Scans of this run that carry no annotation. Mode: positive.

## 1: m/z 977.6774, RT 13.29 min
453.354 18
529.364 24
559.427 31
573.027 20
581.265 39
601.365 26
613.284 22
618.958 21
637.991 16
639.201 43
671.145 12
677.481 41
685.294 78
717.380 97
745.542 30
786.445 18
787.211 30
864.475 52
877.497 31
885.691 58
895.456 29
909.623 14
917.106 100
919.002 15
920.505 40
933.666 56
959.410 34
965.418 59

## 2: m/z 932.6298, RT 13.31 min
259.158 13
374.335 9
412.416 10
503.652 9
559.197 9
604.306 14
672.577 24
676.382 9
689.631 9
702.491 9
747.520 15
780.548 13
783.132 8
787.475 100
841.571 27
850.713 11
859.654 16
869.509 10
872.295 18
873.210 11
879.728 11
886.411 12
887.907 17
888.953 14
896.366 20
897.746 36
900.658 20
914.750 13

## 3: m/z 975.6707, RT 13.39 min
385.009 14
485.279 6
621.097 15
638.597 12
647.171 5
675.441 4
677.452 6
685.277 7
711.723 1
747.010 9
763.974 14
807.523 2
822.492 2
826.435 29
834.611 17
859.163 2
890.663 19
893.361 20
912.419 21
914.430 23
917.437 28
918.371 8
934.165 15
939.650 4
941.701 4
953.380 24
957.834 100

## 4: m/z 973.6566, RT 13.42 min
310.927 6
456.526 20
497.312 62
555.537 8
571.184 32
585.314 4
617.215 22
653.311 12
671.686 41
687.735 50
757.714 37
785.471 37
813.503 53
823.630 7
829.114 33
849.266 39
851.404 9
857.185 31
867.287 17
882.361 40
891.544 91
913.796 100
915.478 94
918.170 18
935.066 42
939.969 38
942.908 8
955.676 17

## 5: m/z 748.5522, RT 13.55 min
166.064 1
184.011 68
272.759 1
339.355 2
476.311 24
480.461 1
494.314 63
504.333 49
505.112 4
512.260 1
522.360 100
598.265 1
607.706 3
609.332 1
628.441 1
631.349 1
667.327 1
730.591 14
731.576 3

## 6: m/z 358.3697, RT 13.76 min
100.087 1
106.103 6
132.994 1
145.185 7
150.160 2
228.181 2
266.238 26
268.289 27
270.203 2
271.244 1
284.134 14
288.822 4
290.250 1
297.224 3
298.311 8
300.203 4
322.247 1
330.174 1
339.269 28
340.365 100
341.281 11
342.038 2
349.728 5

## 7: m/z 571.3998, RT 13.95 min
177.165 18
226.173 21
255.191 17
267.237 18
355.711 32
364.004 17
365.269 17
371.179 20
372.328 19
377.751 22
385.191 34
409.267 21
421.514 29
422.379 17
423.136 16
437.167 34
441.224 19
443.111 16
444.179 37
483.310 18
489.055 53
497.232 24
511.275 77
513.490 25
515.193 18
553.441 100
554.399 81
556.314 40

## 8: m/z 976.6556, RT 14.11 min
457.147 30
513.289 11
563.249 8
569.315 19
619.275 2
621.281 10
622.133 15
623.198 100
624.221 2
625.412 2
675.324 3
676.957 2
678.070 15
679.060 49
679.940 4
681.331 6
731.434 4
733.299 4
734.046 7
735.210 19
789.975 2
790.821 2
791.454 4

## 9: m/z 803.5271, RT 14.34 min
183.925 5
209.101 3
269.298 5
293.258 18
305.272 3
311.222 12
339.271 61
385.234 42
443.530 4
461.322 3
465.309 6
471.432 4
567.452 3
641.496 3
649.543 4
650.152 3
687.168 4
712.523 4
721.369 3
723.488 6
733.510 3
744.695 5
745.604 5
747.324 4
760.319 13
785.461 100
786.285 4
803.531 17

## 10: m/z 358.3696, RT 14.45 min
88.095 7
106.138 2
115.041 4
120.064 2
137.163 2
145.143 5
164.173 4
181.202 1
239.214 3
245.197 3
263.227 6
266.267 14
283.145 1
284.246 6
285.183 3
294.167 2
296.365 7
298.180 5
299.848 4
313.214 3
338.765 5
340.390 100
341.296 11

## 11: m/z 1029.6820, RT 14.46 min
339.197 15
405.398 13
543.239 38
669.704 13
681.835 15
693.407 25
747.524 14
751.495 70
752.398 100
799.918 18
805.726 17
864.513 25
886.560 13
889.558 14
900.836 16
903.668 18
921.712 19
938.618 35
939.566 21
941.939 18
947.372 62
966.605 19
969.457 37
976.331 43
982.257 12
988.768 50
1007.769 52
1011.972 33

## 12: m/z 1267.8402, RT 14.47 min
674.950 61
791.354 17
811.377 25
819.477 49
847.606 32
896.066 40
949.872 30
959.644 21
966.467 50
1185.409 22
1207.682 49
1210.141 36
1211.744 100
1224.931 10

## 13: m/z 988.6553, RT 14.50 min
469.191 31
525.282 19
563.173 3
581.305 24
619.284 3
632.734 4
633.985 21
635.104 100
637.308 3
675.355 1
688.229 1
689.365 5
690.210 20
691.136 46
691.848 2
693.323 7
729.487 1
731.413 2
745.413 4
746.112 5
747.110 26
801.412 1
802.556 3
803.448 2
903.241 2

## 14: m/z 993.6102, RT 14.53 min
219.141 5
693.421 31
694.447 6
715.429 100
716.425 10
774.719 5
875.638 4
877.400 6
899.068 7
899.708 26
900.746 10
919.940 5
921.635 40
922.649 7
933.855 4

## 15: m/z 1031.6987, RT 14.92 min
633.419 5
645.160 5
666.837 8
675.337 5
683.046 11
718.616 13
726.843 24
729.292 4
747.112 4
835.597 16
871.539 7
889.455 30
914.376 24
915.573 4
925.176 3
946.479 5
949.711 34
963.356 13
964.284 9
969.114 22
971.298 100
973.550 13
984.957 7
985.615 10
989.600 16
995.423 30
1013.034 12
1014.100 7

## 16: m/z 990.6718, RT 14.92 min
96.927 6
193.073 6
198.953 7
205.123 12
219.175 31
285.960 5
323.151 10
323.227 5
334.809 5
351.168 5
407.955 7
423.199 6
471.204 100
481.876 7
482.005 6
527.266 55
563.232 20
573.118 5
583.329 46
599.494 6
619.282 11
639.390 17
675.357 9
695.459 7
731.415 12
746.599 7
817.099 6
921.895 6

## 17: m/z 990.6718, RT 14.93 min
471.221 32
527.293 20
563.297 8
583.329 34
619.325 4
634.130 1
635.217 7
635.994 10
637.126 100
637.846 1
639.416 6
675.349 6
690.588 2
691.833 12
693.081 70
694.132 5
695.013 2
695.640 3
731.510 8
747.199 2
748.930 37
787.518 1
804.315 3
805.318 7
899.750 1
954.352 1

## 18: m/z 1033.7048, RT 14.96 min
466.977 25
633.630 42
673.397 35
682.707 42
685.195 27
741.524 35
755.155 24
766.178 44
772.831 35
871.654 20
879.477 51
901.665 30
919.775 28
937.915 23
948.518 24
951.857 36
952.656 26
965.190 72
966.398 23
970.870 20
975.599 68
989.347 22
991.100 22
999.397 100
1002.269 42
1012.314 62
1016.680 62
1017.605 25

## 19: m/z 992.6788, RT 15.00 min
471.135 21
472.164 37
473.223 17
527.271 11
528.321 14
529.275 12
565.255 7
583.375 12
584.539 27
585.331 12
636.445 26
637.405 65
638.305 100
639.228 67
640.432 8
676.455 8
692.517 8
693.331 44
694.323 62
695.211 47
696.230 18
697.372 7
733.539 8
748.750 8
749.783 16
750.466 18
751.274 37
806.773 14

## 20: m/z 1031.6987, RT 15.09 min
279.293 9
292.245 11
307.246 20
435.499 11
493.240 16
500.591 16
606.387 19
675.316 15
706.358 13
732.702 9
749.223 10
767.600 18
879.884 30
881.874 11
895.521 15
897.674 9
905.748 19
909.510 17
929.541 11
939.771 12
946.454 38
971.425 100
972.044 9
985.653 23
1002.037 26
1012.700 11
1013.839 76
1014.748 9

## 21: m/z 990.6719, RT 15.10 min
471.265 24
527.240 16
563.290 4
583.267 24
619.322 3
633.958 1
635.375 10
637.028 100
638.333 1
639.418 2
675.349 4
690.343 2
691.626 14
692.388 5
693.123 52
694.257 5
695.408 6
731.465 5
747.676 4
748.679 18
749.339 9
804.432 3
805.341 6
879.458 5
905.474 11
930.592 3
932.592 1
954.489 1

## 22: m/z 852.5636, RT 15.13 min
123.882 3
144.994 3
169.064 3
184.074 100
193.895 3
194.997 3
247.254 3
286.992 43
386.421 5
393.962 3
451.816 3
452.408 4
473.188 3
497.983 3
529.019 3
574.348 3
590.937 3
631.700 3
642.857 4
690.501 3
713.044 3
717.038 3
725.213 3
765.457 6

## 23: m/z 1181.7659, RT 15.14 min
503.037 29
588.346 18
736.540 22
766.604 32
788.959 18
806.492 20
825.453 22
830.059 21
853.445 47
867.360 19
872.830 33
884.039 16
897.451 14
900.803 18
901.720 22
903.505 100
904.609 50
926.665 36
955.673 19
965.112 18
1010.950 23
1099.605 19
1121.312 28
1128.385 22
1145.188 30
1152.566 31
1163.859 42
1164.853 15

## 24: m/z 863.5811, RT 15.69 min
270.931 31
339.248 68
345.214 27
399.328 51
473.379 26
524.378 52
533.340 23
578.648 24
581.443 44
611.218 29
623.593 25
677.664 26
705.707 42
719.506 44
724.613 31
728.540 33
745.632 27
778.543 45
781.749 34
789.829 33
803.612 57
805.665 46
817.432 60
827.448 35
843.259 25
845.751 87
846.619 100
850.088 60

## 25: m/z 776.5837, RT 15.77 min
183.995 33
504.357 46
522.314 100
523.195 1
593.506 2
717.466 10
758.477 8

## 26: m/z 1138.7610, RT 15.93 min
149.061 4
163.113 9
189.112 2
219.176 52
292.177 2
303.148 2
415.177 18
471.242 9
527.303 8
543.963 2
547.628 2
563.230 100
581.236 3
619.294 67
627.243 3
675.357 77
711.286 7
729.293 6
731.419 90
755.147 2
767.349 5
785.370 3
787.483 39
823.409 6
843.542 31
899.617 6
981.949 3
1078.976 2

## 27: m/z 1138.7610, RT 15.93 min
563.268 45
619.342 49
675.418 72
726.361 3
727.632 19
728.684 36
729.341 100
731.455 98
732.123 3
782.510 3
783.297 9
784.673 83
785.420 66
786.458 5
787.506 22
838.442 4
839.180 5
839.995 22
841.177 93
842.103 5
843.593 19
895.823 7
896.859 22
897.514 21
899.615 4
935.611 3
952.621 2
953.520 6

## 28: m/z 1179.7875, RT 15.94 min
408.271 44
534.370 31
570.580 35
682.438 32
691.638 29
821.303 32
852.332 51
885.755 40
888.842 51
894.224 57
896.330 43
910.389 64
912.899 39
922.194 33
937.576 60
969.705 41
1019.120 100
1029.495 52
1052.316 43
1063.243 68
1092.767 29
1094.335 86
1098.752 59
1101.550 35
1115.623 75
1119.697 83
1121.730 41
1133.416 35

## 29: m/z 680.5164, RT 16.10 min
125.001 1
184.075 100
184.099 2
184.103 2
185.078 28
186.079 13

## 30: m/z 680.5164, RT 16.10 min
183.996 100
184.992 27
185.986 10

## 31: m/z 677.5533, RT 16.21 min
125.000 2
125.976 1
142.973 1
180.021 1
184.074 100
185.078 28
186.079 11
206.240 1
210.944 1
248.971 1
331.792 1
359.812 2
440.284 1
486.834 1
512.496 1
581.732 1
617.559 1

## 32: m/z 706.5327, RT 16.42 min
184.043 100
185.029 31
186.027 13

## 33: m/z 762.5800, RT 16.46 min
183.986 46
185.067 3
341.194 3
441.651 3
450.348 9
452.339 5
476.476 11
491.355 4
492.307 3
522.438 5
550.349 22
563.574 7
575.562 3
576.787 14
577.642 22
583.614 4
621.482 100
622.341 6
638.555 3
688.646 3
701.538 5
702.355 5
703.569 13
704.575 64
719.400 3
730.444 15
744.706 9
745.440 3

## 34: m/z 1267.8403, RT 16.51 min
541.564 5
667.430 4
691.197 5
726.579 16
731.405 3
799.484 5
841.776 3
873.598 9
899.876 7
928.836 3
929.511 3
931.766 2
932.659 2
933.532 6
967.646 9
995.795 13
1021.672 8
1023.564 7
1051.840 3
1105.231 2
1135.598 13
1179.810 7
1180.773 4
1184.688 4
1191.745 40
1210.557 22
1211.783 100
1250.708 30

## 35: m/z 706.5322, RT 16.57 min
125.000 1
184.054 3
184.074 100
185.078 27
186.079 12

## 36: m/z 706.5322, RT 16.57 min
184.033 100
185.007 32
186.030 15
565.566 1

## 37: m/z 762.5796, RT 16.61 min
184.030 17
337.365 2
494.270 2
507.185 1
550.341 2
576.518 1
577.591 6
621.481 100
622.105 3
664.687 1
701.485 1
703.195 11
704.345 4
726.762 1
730.675 2
732.994 4
743.775 1
744.707 3

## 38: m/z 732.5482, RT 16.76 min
184.036 100
185.029 27
186.040 12

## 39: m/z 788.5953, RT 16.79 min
184.074 100
185.077 11
206.101 5
209.267 5
217.906 5
322.846 6
324.005 6
366.827 5
476.319 8

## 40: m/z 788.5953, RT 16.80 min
183.979 13
184.931 4
317.257 2
448.201 3
450.207 4
476.241 3
485.340 3
525.429 2
534.202 2
577.279 10
578.010 3
589.433 2
601.538 3
602.821 6
603.580 23
609.495 2
610.696 11
626.657 4
632.475 4
647.487 20
712.892 4
728.785 7
729.507 20
730.493 100
731.793 4
745.461 2
770.606 22
771.539 6

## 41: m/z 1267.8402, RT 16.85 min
726.391 13
727.102 3
819.769 5
870.649 6
874.670 4
984.787 5
985.568 16
1039.977 3
1041.481 100
1055.625 4
1097.366 20
1153.209 10
1213.336 5

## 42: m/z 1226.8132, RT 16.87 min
819.618 1
875.618 2
899.644 2
929.425 1
931.627 5
984.920 1
985.596 6
1040.221 3
1041.476 32
1042.154 1
1095.696 3
1097.044 30
1097.730 48
1151.556 3
1152.590 17
1153.589 100
1154.417 4
1209.701 1

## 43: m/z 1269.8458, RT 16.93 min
527.420 14
741.577 8
754.676 14
819.405 18
820.648 22
843.568 7
844.575 22
876.700 17
900.947 23
930.104 56
931.850 8
932.549 16
985.670 14
986.769 27
1024.924 40
1041.154 22
1041.798 24
1042.631 100
1043.527 49
1097.728 29
1098.931 47
1099.786 11
1124.983 11
1209.794 11
1216.765 19
1226.673 26
1242.908 62
1251.849 39

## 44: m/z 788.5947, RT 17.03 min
184.046 21
367.392 5
376.265 3
461.297 7
503.320 7
504.414 3
518.565 3
589.569 5
601.568 6
602.523 6
603.518 43
607.671 6
610.462 5
617.722 3
646.530 4
647.525 23
665.646 5
706.509 16
728.690 5
729.580 15
730.527 100
732.333 7
745.520 15
756.516 9
758.412 4
759.694 4
770.650 14
771.506 9

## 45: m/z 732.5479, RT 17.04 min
184.034 100
185.025 27
186.028 11
591.615 1
672.559 1
673.533 1

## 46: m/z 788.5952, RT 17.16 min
184.060 7
210.990 2
339.298 1
352.306 1
458.198 1
603.482 100
647.509 16
648.423 2
729.015 1
729.861 2
730.510 26
732.484 2

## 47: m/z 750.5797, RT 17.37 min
183.995 15
200.992 4
217.172 5
301.234 9
359.357 18
382.178 4
388.305 5
392.259 15
429.350 17
437.280 35
438.365 4
473.372 7
495.259 12
496.362 7
497.500 7
565.567 41
570.518 6
577.655 24
609.616 100
675.421 6
691.595 29
692.589 97
704.352 5
707.458 30
714.806 10
732.799 18
733.645 5
741.704 5

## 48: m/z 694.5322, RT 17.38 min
125.001 1
184.074 100
184.104 1
185.078 28
186.079 13

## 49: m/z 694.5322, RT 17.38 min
184.045 100
185.045 33
186.045 13
553.621 2
570.539 3

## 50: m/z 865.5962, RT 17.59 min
318.331 5
328.179 9
479.114 7
525.325 7
527.431 5
561.266 4
577.579 10
579.912 5
605.291 6
609.504 5
651.418 6
679.699 5
680.607 72
712.711 5
719.603 5
720.847 5
724.525 8
740.587 9
741.583 6
767.623 8
780.663 16
783.588 15
784.326 6
788.729 13
801.971 7
806.801 7
819.697 5
847.815 100

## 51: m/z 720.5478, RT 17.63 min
125.000 2
184.074 100
184.095 2
185.078 27
186.079 11
720.546 8

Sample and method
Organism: Homo sapiens
Mass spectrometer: LTQ Orbitrap Velos
Preparation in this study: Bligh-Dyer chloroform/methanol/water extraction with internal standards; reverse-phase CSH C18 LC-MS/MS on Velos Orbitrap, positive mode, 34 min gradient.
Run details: treatment: viral protein NSP11 plasmid; strain: HEK293T; time: 48 h; material: cells
Study: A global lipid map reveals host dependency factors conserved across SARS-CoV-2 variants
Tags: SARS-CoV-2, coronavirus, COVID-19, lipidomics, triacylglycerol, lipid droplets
